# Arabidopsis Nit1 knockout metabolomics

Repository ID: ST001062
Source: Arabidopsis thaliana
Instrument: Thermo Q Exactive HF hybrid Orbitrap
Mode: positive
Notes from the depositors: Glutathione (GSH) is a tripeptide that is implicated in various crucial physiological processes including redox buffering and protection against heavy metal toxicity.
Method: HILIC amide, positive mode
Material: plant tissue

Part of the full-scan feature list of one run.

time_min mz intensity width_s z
4.02 170.0575 2.8e6 10 -
4.02 125.0711 1.8e6 20 -
4.02 109.0286 1.4e6 10 -
4.02 254.1026 1.2e6 3 -
4.02 71.0493 1.1e6 3 -
4.03 150.0763 5.5e6 8 1
4.03 184.0607 1.4e6 18 1
4.04 162.0551 9.4e6 9 -
4.04 140.0469 4.2e6 5 1
4.04 84.0445 2.6e6 24 -
4.04 102.0632 1.1e6 5 -
4.06 210.0611 2.4e6 6 -
4.06 196.0818 1.7e6 3 -
4.07 119.0705 4.7e6 5 -
4.07 83.0492 4.6e6 5 1
4.07 232.0276 2.7e6 2 -
4.08 328.1428 6.8e6 2 -
4.08 211.1331 4.4e6 1 -
4.08 213.1487 3.5e6 1 -
4.08 238.0858 3.4e6 2 -
4.08 118.0652 3.2e6 6 -
4.08 326.1269 2.2e6 2 -
4.08 138.0187 2.0e6 1 -
4.08 579.5354 1.9e6 1 1
4.08 229.1437 1.8e6 2 -
4.08 199.1331 1.7e6 2 -
4.08 178.0712 1.6e6 4 -
4.08 185.1174 1.6e6 2 -
4.08 223.0550 1.6e6 2 -
4.08 109.1013 1.6e6 9 -
4.08 135.1169 1.5e6 2 -
4.08 115.0755 1.1e6 3 -
4.08 227.0916 3.5e6 3 1
4.08 503.3220 2.9e6 6 1
4.08 312.1657 2.6e6 8 1
4.08 310.1499 2.2e6 4 1
4.08 270.1187 2.0e6 13 -
4.08 463.1716 1.9e6 3 1
4.08 113.0598 1.4e6 16 -
4.08 418.2077 1.3e6 2 1
4.08 432.2596 1.3e6 2 -
4.08 253.1285 1.3e6 4 -
4.08 270.1549 1.2e6 4 -
4.08 236.1131 1.1e6 3 -
4.08 307.2635 1.1e6 15 1
4.09 146.0635 6.4e6 7 -
4.10 281.1411 2.1e6 4 -
4.10 131.0493 1.2e6 3 -
4.11 323.1639 1.8e6 6 -
4.13 88.0758 3.6e6 26 -
4.13 143.0817 1.4e6 18 -
4.15 135.1017 1.6e6 6 1
4.18 314.1813 9.7e6 10 1
4.18 146.0636 6.3e6 20 -
4.18 170.1177 6.1e6 33 1
4.18 188.1283 3.2e6 32 -
4.18 130.1592 1.8e6 7 -
4.18 323.2585 1.5e6 16 1
4.19 189.1276 5.4e6 8 1
4.19 135.1017 1.7e6 4 -
4.19 131.0493 1.1e6 4 -
4.21 100.0758 9.7e6 31 -
4.21 148.0605 6.5e6 7 -
4.25 540.2447 4.6e6 11 1
4.25 219.1018 2.1e6 12 -
4.25 118.0653 2.1e6 8 -
4.26 385.1474 2.1e6 11 1
4.27 236.1131 1.3e6 6 -
4.29 144.9823 5.1e6 22 -
4.29 243.1230 1.8e6 5 1
4.29 151.0755 1.6e6 8 1
4.29 261.1337 1.2e6 5 1
4.31 225.1124 1.8e6 6 1
4.32 136.0619 6.2e6 1 -
4.32 191.1028 1.9e6 8 1
4.32 361.1972 2.7e6 6 1
4.32 210.0612 2.2e6 10 -
4.32 241.1186 1.1e6 21 -
4.33 163.0755 6.9e6 9 1
4.33 131.0493 3.7e6 7 1
4.33 319.1292 2.4e6 8 -
4.33 130.1592 2.3e6 9 -
4.33 316.0667 2.3e6 14 -
4.33 339.1767 1.6e6 8 1
4.33 103.0544 1.4e6 7 1
4.33 89.0598 1.1e6 10 -
4.34 118.0652 2.1e6 8 -
4.36 321.1450 2.9e6 8 1
4.36 369.1912 2.9e6 6 1
4.36 284.1132 2.4e6 12 -
4.36 291.1740 2.2e6 7 1
4.36 161.0599 2.0e6 8 -
4.36 365.1212 1.8e6 8 -
4.36 211.0968 1.5e6 7 -
4.36 182.0814 1.2e6 8 -
4.39 268.1395 5.8e6 9 -
4.39 409.1838 4.5e6 5 1
4.39 318.1551 3.0e6 14 -
4.40 289.0921 7.0e6 12 1
4.40 127.0391 2.9e6 14 -
4.40 395.1317 2.1e6 8 -
4.40 538.2290 1.2e6 8 1
4.40 311.0741 1.1e6 6 1
4.42 227.0916 2.1e6 8 -
4.47 130.1592 2.6e6 5 -
4.47 61.0399 1.3e6 61 -
4.47 137.0590 1.2e6 10 -
4.48 186.1491 4.5e6 6 1
4.48 257.1135 2.4e6 9 -
4.48 302.1238 2.1e6 7 1
4.48 126.0551 1.8e6 2 -
4.48 199.1443 1.3e6 9 1
4.48 492.1506 1.2e6 8 -
4.50 361.1974 5.2e6 9 -
4.50 104.1071 2.7e6 12 -
4.50 238.1098 1.5e6 10 -
4.51 144.0657 6.9e6 4 1
4.51 126.0551 3.0e6 3 1
4.52 163.1330 3.7e6 28 -
4.52 130.1592 2.9e6 3 -
4.53 138.1279 1.7e6 10 1
4.53 463.1717 1.3e6 6 1
4.53 92.0370 1.2e6 9 -
4.53 478.1240 1.1e6 10 -
4.54 325.1861 8.5e6 8 1
4.54 146.0636 5.8e6 64 -
4.54 343.1757 4.0e6 6 1
4.54 282.0976 1.6e6 6 1
4.54 84.0445 1.4e6 11 -
4.54 218.1033 1.3e6 10 -
4.54 308.1320 1.1e6 5 1
4.58 130.1592 3.5e6 6 1
4.58 166.0726 2.0e6 10 1
4.58 332.1377 1.1e6 9 -
4.58 378.1764 2.2e6 10 -
4.59 104.1071 3.5e6 6 -
4.61 100.0758 9.6e6 7 -
4.61 279.1078 1.8e6 8 1
4.61 111.0554 1.3e6 57 -
4.62 296.1344 8.1e6 9 1
4.62 404.1920 7.0e6 7 -
4.62 230.1391 5.7e6 22 1
4.62 87.0806 3.4e6 10 -
4.62 181.0531 2.0e6 5 1
4.62 211.1332 1.4e6 7 1
4.62 225.1124 1.4e6 8 1
4.62 117.0548 1.4e6 9 -
4.62 280.1394 1.3e6 10 1
4.62 285.1743 1.3e6 10 -
4.63 162.0551 1.7e6 7 -
4.64 144.9823 4.9e6 26 -
4.64 210.0612 3.4e6 3 1
4.64 99.0442 1.2e6 3 -
4.64 233.0594 1.9e6 5 1
4.64 145.0497 1.5e6 6 -
4.64 405.1956 1.4e6 6 1
4.64 85.0285 1.3e6 5 -
4.64 180.0868 1.1e6 6 -
4.66 289.1261 7.8e6 5 1
4.66 104.1071 5.1e6 4 -
4.66 254.1237 5.9e6 11 1
4.66 303.1054 3.4e6 5 1
4.66 409.1475 2.3e6 5 1
4.66 259.0792 2.2e6 3 -
4.66 99.0442 2.1e6 2 -
4.66 153.1275 1.1e6 6 -
4.66 278.1239 1.1e6 11 1
4.66 237.0972 1.1e6 9 -
4.66 219.1018 1.1e6 8 1
4.67 503.3219 1.3e6 5 1
4.68 117.0631 1.1e6 5 -
4.70 124.0395 8.9e6 3 -
4.70 295.0849 1.2e6 5 -
4.71 118.0820 6.3e6 6 1
4.71 118.1225 1.9e6 5 -
4.71 234.1600 1.2e6 4 -
4.72 100.0758 9.5e6 6 -
4.72 540.2447 2.1e6 7 1
4.72 573.2857 2.0e6 6 1
4.72 116.0792 1.5e6 6 -
4.73 465.2834 1.1e6 4 1
4.74 117.0929 1.2e6 7 -
4.75 464.2801 5.8e6 4 -
4.75 570.2190 3.0e6 7 -
4.76 399.2171 9.4e6 4 1
4.76 88.0758 3.6e6 25 1
4.76 477.2755 2.0e6 4 1
4.76 441.2641 1.2e6 3 1
4.77 373.1288 4.3e6 5 1
4.77 224.0920 2.6e6 10 -
4.77 293.0992 1.5e6 5 1
4.77 355.1181 1.4e6 5 1
4.77 306.1010 1.1e6 6 1
4.78 361.1975 4.1e6 4 1
4.78 142.0865 3.0e6 10 1
4.78 267.0980 2.4e6 5 -
4.78 99.0442 1.7e6 7 -
4.78 60.0811 1.4e6 4 -
4.79 579.1717 9.8e6 6 1
4.79 433.1135 2.8e6 6 1
